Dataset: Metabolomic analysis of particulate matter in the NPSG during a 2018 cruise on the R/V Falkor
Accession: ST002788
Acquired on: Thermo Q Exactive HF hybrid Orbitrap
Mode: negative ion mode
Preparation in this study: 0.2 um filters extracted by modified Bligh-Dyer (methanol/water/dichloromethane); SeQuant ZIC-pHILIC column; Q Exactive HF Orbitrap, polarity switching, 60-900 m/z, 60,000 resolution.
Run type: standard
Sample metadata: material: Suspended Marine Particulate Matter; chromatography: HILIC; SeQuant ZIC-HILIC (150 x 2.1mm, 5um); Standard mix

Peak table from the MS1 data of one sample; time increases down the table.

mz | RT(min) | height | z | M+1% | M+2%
172.062 | 12.83 | 2.2e5 | - | - | -
190.073 | 12.83 | 1.9e5 | - | - | -
144.056 | 12.83 | 1.9e5 | - | - | -
96.056 | 12.83 | 1.6e5 | - | - | -
119.060 | 12.83 | 1.0e5 | - | - | -
139.050 | 12.83 | 8.2e4 | - | - | -
183.067 | 12.83 | 7.6e4 | - | - | -
76.997 | 12.85 | 1.2e5 | - | - | -
134.985 | 12.85 | 1.1e5 | - | - | -
61.027 | 12.88 | 2.5e5 | - | - | -
207.953 | 12.88 | 1.2e5 | - | - | -
171.138 | 12.88 | 9.9e4 | - | - | -
246.017 | 12.88 | 6.2e4 | - | - | -
60.870 | 12.89 | 3.6e5 | - | - | -
382.551 | 12.89 | 1.4e5 | - | - | -
60.978 | 12.89 | 1.3e5 | - | - | -
101.034 | 12.89 | 1.0e5 | - | - | -
96.976 | 12.91 | 1.6e5 | - | - | -
60.975 | 12.94 | 1.5e5 | - | - | -
194.969 | 12.94 | 1.3e5 | - | - | -
421.548 | 12.94 | 7.5e4 | - | - | -
311.897 | 12.95 | 1.4e5 | - | - | -
76.997 | 12.95 | 9.4e4 | - | - | -
114.019 | 12.97 | 9.8e4 | - | - | -
254.698 | 13.00 | 2.4e5 | - | - | -
61.004 | 13.00 | 1.9e5 | - | - | -
129.091 | 13.00 | 1.2e5 | - | - | -
80.916 | 13.00 | 9.7e4 | - | - | -
107.933 | 13.00 | 8.4e4 | - | - | -
131.035 | 13.01 | 3.4e5 | - | - | -
207.953 | 13.01 | 1.1e5 | - | - | -
99.019 | 13.01 | 8.9e4 | - | - | -
255.923 | 13.04 | 9.8e4 | - | - | -
134.984 | 13.06 | 1.0e5 | - | - | -
89.023 | 13.07 | 1.0e5 | - | - | -
61.036 | 13.09 | 2.1e5 | - | - | -
213.073 | 13.09 | 1.2e5 | - | - | -
171.067 | 13.10 | 4.4e5 | - | - | -
121.040 | 13.10 | 1.5e5 | - | - | -
311.399 | 13.12 | 1.1e5 | - | - | -
